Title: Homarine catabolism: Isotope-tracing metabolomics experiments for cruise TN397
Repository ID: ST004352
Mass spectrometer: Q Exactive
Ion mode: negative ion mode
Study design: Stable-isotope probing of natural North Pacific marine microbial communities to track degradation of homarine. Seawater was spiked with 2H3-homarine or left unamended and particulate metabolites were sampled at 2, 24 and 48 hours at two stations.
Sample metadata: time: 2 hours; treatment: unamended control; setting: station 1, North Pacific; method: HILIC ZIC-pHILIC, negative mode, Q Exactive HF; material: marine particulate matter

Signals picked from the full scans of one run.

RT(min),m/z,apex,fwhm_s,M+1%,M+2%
18.67,134.072,1.9e5,59,-,-
18.67,138.030,1.9e5,22,-,-
18.67,173.083,1.8e5,29,-,-
18.67,150.030,1.7e5,42,-,-
18.67,104.024,1.6e5,41,-,-
18.67,133.059,1.5e5,12,-,-
18.67,161.083,1.5e5,49,-,-
18.67,112.039,1.3e5,24,-,-
18.67,154.062,1.2e5,7,-,-
18.67,162.078,9.5e4,38,-,-
18.67,135.019,9.5e4,14,-,-
18.67,158.072,8.4e4,48,-,-
18.67,61.027,8.4e4,19,-,-
18.67,125.071,7.8e4,64,-,-
18.67,163.051,6.3e4,6,-,-
18.67,126.019,6.0e4,13,-,-
18.67,174.042,5.5e4,13,-,-
18.67,192.077,4.6e4,21,-,-
18.67,134.894,4.4e4,18,-,-
18.68,186.078,3.2e5,56,-,-
18.68,144.056,2.7e5,56,-,-
18.68,79.029,1.5e5,33,-,-
18.68,147.030,1.4e5,23,-,-
18.68,66.017,1.1e5,21,-,-
18.68,213.089,1.1e5,14,-,-
18.68,228.089,1.1e5,47,-,-
18.68,95.060,9.9e4,81,-,-
18.68,255.100,8.8e4,15,-,-
18.68,143.036,8.6e4,21,-,-
18.68,119.035,8.5e4,46,-,-
18.68,149.035,8.4e4,21,-,-
18.68,129.045,5.3e4,7,-,-
18.68,123.067,5.3e4,13,-,-
18.68,77.013,4.9e4,7,-,-
18.68,156.041,4.6e4,14,-,-
18.70,125.035,3.4e5,49,-,-
18.70,141.030,7.8e4,82,-,-
18.70,112.985,5.1e4,17,-,-
18.71,188.094,7.0e4,15,-,-
18.71,119.048,4.7e4,21,-,-
18.71,108.027,4.3e4,12,-,-
18.73,96.027,4.0e4,7,-,-
18.74,193.073,1.2e5,31,-,-
18.74,136.014,7.0e4,28,-,-
18.74,164.057,5.7e4,26,-,-
18.74,207.089,5.4e4,48,-,-
18.74,181.073,5.1e4,7,-,-
18.74,205.160,4.2e4,9,-,-
18.76,96.008,1.9e5,85,-,-
18.76,127.050,1.6e5,43,-,-
18.76,167.057,7.2e4,21,-,-
18.76,92.013,6.7e4,29,-,-
18.76,137.071,5.3e4,58,-,-
18.76,112.003,5.2e4,26,-,-
18.76,194.057,4.2e4,14,-,-
18.77,165.078,1.3e5,39,-,-
18.77,109.051,4.4e4,6,-,-
18.79,146.035,2.5e5,85,-,-
18.79,243.100,7.6e4,17,-,-
18.79,172.070,6.9e4,23,-,-
18.79,226.903,4.9e4,9,-,-
18.79,182.047,4.7e4,14,-,-
18.79,215.094,4.2e4,14,-,-
18.79,240.089,3.9e4,9,-,-
18.81,184.062,1.4e5,23,-,-
18.81,78.958,1.3e5,12,-,-
18.81,147.056,8.0e4,51,-,-
18.81,242.105,6.0e4,17,-,-
18.81,124.039,5.5e4,12,-,-
18.84,110.043,2.0e5,18,-,-
18.84,260.861,8.1e4,9,-,-
18.84,84.021,3.9e4,11,-,-
18.85,94.004,1.8e5,31,-,-
18.85,138.931,1.5e5,12,-,-
18.85,114.055,7.1e4,17,-,-
18.85,230.105,6.2e4,12,-,-
18.87,80.024,9.1e4,7,-,-
18.87,93.028,7.9e4,88,-,-
18.87,178.073,5.8e4,25,-,-
18.87,219.088,5.6e4,7,-,-
18.87,82.048,4.6e4,4,-,-
18.87,107.060,4.6e4,10,-,-
18.87,94.012,4.0e4,8,-,-
18.88,69.008,3.8e5,85,-,-
18.88,110.024,1.5e5,47,-,-
18.88,151.070,6.2e4,28,-,-
18.88,91.012,4.7e4,6,-,-
18.88,215.069,3.8e4,8,-,-
18.90,82.960,5.2e4,25,-,-
18.91,109.941,5.4e4,6,-,-
18.93,160.954,4.5e4,6,-,-
18.94,128.034,8.1e4,106,-,-
18.94,152.035,3.9e4,6,-,-
18.99,123.019,1.6e5,5,-,-
18.99,164.082,1.1e5,20,-,-
18.99,61.027,9.7e4,18,-,-
18.99,141.066,8.0e4,6,-,-
18.99,164.065,7.2e4,29,-,-
18.99,99.055,6.3e4,70,-,-
18.99,144.020,6.2e4,11,-,-
18.99,117.091,4.7e4,15,-,-
18.99,129.045,4.4e4,9,-,-
19.01,99.044,4.1e4,17,-,-
19.02,194.906,5.1e4,25,-,-
19.02,103.014,5.0e4,26,-,-
19.02,143.071,4.0e4,10,-,-
19.07,198.956,4.7e4,12,-,-
19.10,140.965,9.8e4,20,-,-
19.15,283.265,7.4e4,20,-,-
19.22,61.017,4.3e5,5,-,-
19.24,122.035,2.6e5,5,-,-
19.24,133.051,2.2e5,6,-,-
19.24,171.067,1.4e5,5,-,-
19.24,119.024,1.2e5,5,-,-
19.24,173.046,8.3e4,16,-,-
19.24,173.083,5.8e4,15,-,-
19.24,178.062,4.1e4,8,-,-
19.27,256.947,5.5e4,49,-,-
19.30,207.953,5.3e4,62,-,-
19.32,104.024,5.8e4,7,-,-
19.33,76.987,3.7e5,5,-,-
19.33,122.035,3.2e5,6,-,-
19.33,66.009,3.2e5,5,-,-
19.33,145.051,3.1e5,6,-,-
19.33,121.051,1.9e5,8,-,-
19.33,108.019,1.9e5,5,-,-
19.33,131.035,1.8e5,7,-,-
19.33,65.997,1.8e5,7,-,-
19.33,93.008,1.6e5,6,-,-
19.33,175.062,1.2e5,6,-,-
19.33,162.067,1.1e5,7,-,-
19.33,140.046,9.5e4,5,-,-
19.33,164.046,6.0e4,5,-,-
19.33,133.040,5.8e4,5,-,-
19.33,94.004,5.8e4,6,-,-
19.33,202.073,5.7e4,11,-,-
19.33,174.067,4.5e4,13,-,-
19.33,135.982,3.9e4,36,-,-
19.35,116.024,9.1e4,9,-,-
19.35,188.954,4.4e4,7,-,-
19.37,143.071,4.0e4,11,-,-
19.38,210.059,1.0e5,21,-,-
19.38,61.027,8.0e4,21,-,-
19.38,263.912,5.7e4,11,-,-
19.38,148.112,5.3e4,16,-,-
19.40,93.020,6.4e4,14,-,-
19.40,283.638,4.1e4,41,-,-
19.41,76.990,4.1e5,72,-,-
19.41,100.985,1.2e5,281,-,-
19.41,141.001,9.0e4,24,-,-
19.43,61.002,1.6e5,3,-,-
19.43,149.962,6.1e4,11,-,-
19.43,114.055,4.0e4,8,-,-
19.46,122.035,3.2e5,5,-,-
19.46,76.003,1.1e5,15,-,-
19.46,134.072,9.7e4,18,-,-
19.46,174.941,4.0e4,24,-,-
19.48,68.024,6.0e4,14,-,-
19.48,215.010,4.5e4,30,-,-
19.49,61.996,4.3e5,5,-,-
19.49,172.976,8.7e4,87,-,-
19.49,61.004,7.9e4,35,-,-
19.51,92.032,5.9e4,30,-,-
19.54,133.051,1.9e5,19,-,-
19.54,146.072,7.0e4,15,-,-
19.54,108.056,5.6e4,19,-,-
19.54,96.019,4.5e4,24,-,-
19.56,66.009,3.9e5,6,-,-
19.56,148.051,2.9e5,16,-,-
19.56,110.035,2.5e5,16,-,-
19.56,163.062,2.2e5,9,-,-
19.56,150.066,1.9e5,9,-,-
19.56,125.035,1.5e5,29,-,-
19.56,162.067,1.0e5,10,-,-
19.56,135.055,5.4e4,11,-,-
19.56,79.029,4.9e4,7,-,-
19.57,215.074,1.3e5,36,-,-
19.57,116.034,3.8e4,39,-,-
19.59,173.083,5.7e4,30,-,-
19.59,135.067,5.7e4,10,-,-
19.59,115.029,4.7e4,11,-,-
19.59,198.078,4.4e4,19,-,-
19.59,119.061,4.4e4,14,-,-
19.59,133.059,4.2e4,10,-,-
19.60,136.051,3.4e5,20,-,-
19.60,171.067,1.3e5,16,-,-
19.60,175.062,1.2e5,11,-,-
19.60,214.081,1.0e5,68,-,-
19.62,145.051,3.4e5,14,-,-
19.62,131.035,2.5e5,10,-,-
19.62,121.051,2.2e5,10,-,-
19.62,150.030,5.3e4,39,-,-
19.62,158.925,3.9e4,13,-,-
19.63,137.940,1.5e5,54,-,-
19.63,92.050,1.4e5,74,-,-
19.63,133.040,8.6e4,12,-,-
19.63,61.027,8.6e4,45,-,-
19.63,164.046,6.5e4,14,-,-
19.63,115.014,5.3e4,29,-,-
19.63,143.071,4.5e4,14,-,-
19.65,140.965,1.0e5,66,-,-
19.68,133.984,1.9e5,118,-,-
19.68,61.005,6.0e4,18,-,-
19.70,214.081,7.7e4,7,-,-
19.71,90.009,1.7e5,5,-,-
19.71,107.043,1.6e5,16,-,-
19.71,157.051,1.3e5,5,-,-
19.71,187.062,8.3e4,12,-,-
19.71,135.056,6.5e4,5,-,-
19.73,122.035,3.3e5,5,-,-
19.73,134.035,2.5e5,6,-,-
19.73,107.024,2.4e5,20,-,-
19.73,65.997,1.9e5,8,-,-
19.73,108.019,1.7e5,14,-,-
19.73,93.008,1.7e5,5,-,-
19.73,121.040,1.5e5,5,-,-
19.73,147.067,1.2e5,5,-,-
19.73,191.975,1.0e5,55,-,-
19.73,202.073,6.4e4,18,-,-
19.73,222.930,4.7e4,75,-,-
19.74,76.987,1.9e5,6,-,-
19.79,173.104,6.0e4,18,-,-
19.79,179.057,4.1e4,14,-,-
19.80,61.018,3.5e5,11,-,-
19.80,211.912,5.0e4,33,-,-
19.85,93.000,6.2e4,17,-,-
19.85,193.073,4.1e4,24,-,-
19.87,115.050,4.8e4,13,-,-
19.87,107.049,4.0e4,22,-,-
19.88,61.997,4.1e5,6,-,-
19.88,107.037,4.1e4,24,-,-
19.90,122.035,2.9e5,6,-,-
20.01,61.003,7.2e4,7,-,-
20.02,150.959,7.4e4,37,-,-
20.02,164.939,4.9e4,61,-,-
20.04,116.928,2.8e5,113,-,-
20.08,61.017,2.5e5,7,-,-
20.10,122.035,3.1e5,6,-,-
20.10,90.009,2.5e5,4,-,-
20.10,93.008,2.2e5,4,-,-
20.10,157.051,1.8e5,4,-,-
20.12,131.035,2.5e5,4,-,-
20.12,107.043,2.3e5,5,-,-
20.12,157.011,6.1e4,25,-,-
20.13,143.071,3.8e4,25,-,-
20.15,148.113,4.4e4,7,-,-
20.16,61.027,7.9e4,32,-,-
20.16,92.959,6.3e4,6,-,-
20.19,94.004,2.4e5,8,-,-
20.19,93.020,8.1e4,21,-,-
20.19,162.030,7.9e4,15,-,-
20.19,68.024,7.5e4,15,-,-
20.19,61.009,6.4e4,23,-,-
20.21,173.046,2.0e5,9,-,-
20.21,119.035,1.0e5,13,-,-
20.21,185.083,8.4e4,11,-,-
20.21,158.072,7.7e4,6,-,-
20.21,232.084,5.3e4,9,-,-
20.22,171.067,4.0e5,9,17,-
20.22,149.046,3.1e5,10,-,-
20.22,189.078,2.6e5,11,-,-
20.22,177.078,2.6e5,10,-,-
20.22,187.062,2.5e5,11,-,-
20.22,144.056,2.4e5,7,-,-
20.22,96.056,2.2e5,9,-,-
20.22,146.072,2.0e5,9,-,-
20.22,173.083,1.6e5,14,-,-
20.22,178.062,1.4e5,8,-,-
20.22,201.078,1.4e5,9,-,-
20.22,216.089,1.4e5,7,-,-
20.22,160.062,1.3e5,9,-,-
20.22,158.046,1.3e5,6,-,-
20.22,119.060,1.2e5,11,-,-
20.22,117.019,1.2e5,12,-,-
20.22,164.082,1.1e5,7,-,-
20.22,161.083,1.1e5,7,-,-
20.22,156.056,1.0e5,9,-,-
20.22,228.089,1.0e5,8,-,-
20.22,85.040,9.2e4,9,-,-
20.22,214.081,9.0e4,11,-,-
20.22,199.062,8.7e4,8,-,-
20.22,180.077,8.2e4,7,-,-
20.22,196.063,8.1e4,11,-,-
20.22,230.105,7.6e4,10,-,-
20.22,155.036,7.3e4,6,-,-
20.22,199.074,7.2e4,10,-,-
20.22,185.046,7.0e4,8,-,-
20.22,125.071,6.8e4,59,-,-
20.22,108.032,6.5e4,8,-,-
20.22,164.057,6.5e4,4,-,-
20.22,176.082,6.2e4,10,-,-
20.22,217.073,5.9e4,4,-,-
20.22,151.039,5.5e4,12,-,-
20.22,127.014,5.3e4,9,-,-
20.22,220.084,5.0e4,6,-,-
20.24,157.051,4.2e5,13,-,-
20.24,147.067,3.7e5,7,-,-
20.24,125.035,3.5e5,12,-,-
20.24,138.066,3.0e5,8,-,-
20.24,186.078,2.7e5,7,-,-
20.24,113.035,2.5e5,10,-,-
20.24,84.019,2.5e5,13,-,-
20.24,137.035,2.4e5,13,-,-
20.24,172.062,1.9e5,13,-,-
20.24,135.055,1.8e5,20,-,-
20.24,134.072,1.7e5,18,-,-
20.24,114.019,1.7e5,22,-,-
20.24,198.078,1.6e5,9,-,-
20.24,104.024,1.6e5,12,-,-
20.24,138.030,1.6e5,10,-,-
20.24,108.056,1.5e5,13,-,-
20.24,190.073,1.5e5,11,-,-
20.24,137.046,1.5e5,9,-,-
20.24,210.059,1.3e5,21,-,-
20.24,179.057,1.2e5,11,-,-
20.24,84.027,1.2e5,7,-,-
20.24,165.078,1.2e5,9,-,-
20.24,147.031,1.1e5,10,-,-
20.24,142.040,1.1e5,6,-,-
20.24,188.057,1.1e5,7,-,-
20.24,94.040,1.1e5,8,-,-
20.24,154.061,1.0e5,10,-,-
20.24,141.001,1.0e5,43,-,-
20.24,146.054,9.1e4,6,-,-
20.24,203.094,8.8e4,11,-,-
20.24,200.094,8.8e4,9,-,-
20.24,183.067,8.6e4,11,-,-
20.24,204.089,7.9e4,8,-,-
20.24,225.089,7.1e4,7,-,-
20.24,99.055,6.6e4,15,-,-
20.24,168.041,5.8e4,13,-,-
20.24,226.074,5.3e4,4,-,-
20.24,149.071,5.0e4,8,-,-
20.26,147.056,8.7e4,7,-,-
20.26,69.016,7.4e4,14,-,-
20.26,109.003,6.7e4,8,-,-
20.26,205.160,6.3e4,15,-,-
20.26,84.044,5.8e4,29,-,-
20.26,188.094,5.3e4,5,-,-
20.26,106.016,4.6e4,6,-,-
20.26,154.025,3.8e4,8,-,-
20.27,177.041,5.7e4,13,-,-
20.27,99.008,5.1e4,7,-,-
20.30,117.020,7.9e4,10,-,-
20.30,168.077,4.4e4,11,-,-
20.30,139.062,4.0e4,9,-,-
20.32,222.930,5.3e4,12,-,-
20.32,112.003,4.3e4,6,-,-
20.35,156.942,5.6e4,31,-,-
20.35,83.032,5.1e4,9,-,-
20.35,141.066,3.9e4,13,-,-
20.37,61.003,1.0e5,14,-,-
20.37,203.057,5.1e4,11,-,-
20.37,103.029,4.3e4,6,-,-
20.41,76.990,4.2e5,66,-,-
20.41,112.985,6.5e4,45,-,-
20.43,214.081,1.2e5,14,-,-
20.43,61.009,1.0e5,22,-,-
20.44,118.004,5.4e4,21,-,-
20.49,92.959,5.7e4,77,-,-
20.51,117.928,4.0e4,5,-,-
20.54,191.057,1.1e5,22,-,-
20.54,103.014,4.3e4,11,-,-
20.55,136.014,4.9e4,22,-,-
20.55,153.066,4.8e4,5,-,-
20.57,113.023,4.0e4,11,-,-
20.58,99.008,4.1e4,12,-,-
20.60,151.039,5.4e4,19,-,-
20.61,192.077,4.3e4,14,-,-
20.63,169.051,5.5e4,19,-,-
20.65,255.100,4.6e4,16,-,-
20.66,61.018,2.7e5,11,-,-
20.66,132.039,5.1e4,16,-,-
20.66,211.912,4.8e4,8,-,-
20.66,108.032,4.6e4,19,-,-
20.66,137.071,4.6e4,14,-,-
20.66,199.074,4.6e4,10,-,-
20.66,167.057,3.9e4,10,-,-
20.66,81.046,3.9e4,8,-,-
20.68,96.044,5.7e4,63,-,-
20.68,119.044,4.6e4,8,-,-
20.69,211.074,5.9e4,12,-,-
20.69,68.024,4.7e4,6,-,-
20.69,110.037,4.4e4,23,-,-
20.69,96.032,4.4e4,10,-,-
20.71,61.003,1.3e5,5,-,-
20.71,217.073,5.2e4,22,-,-
20.71,226.897,3.8e4,26,-,-
20.75,202.073,1.6e5,56,-,-
20.75,230.105,5.9e4,38,-,-
20.75,121.059,5.8e4,46,-,-
20.75,99.008,4.5e4,7,-,-
20.77,140.046,2.2e5,71,-,-
20.77,205.073,9.9e4,33,-,-
20.77,123.067,5.4e4,6,-,-
20.77,164.939,4.4e4,18,-,-
20.78,102.055,5.3e4,20,-,-
20.80,98.035,1.7e5,35,-,-
20.80,151.051,1.1e5,86,-,-
20.80,205.160,5.5e4,25,-,-
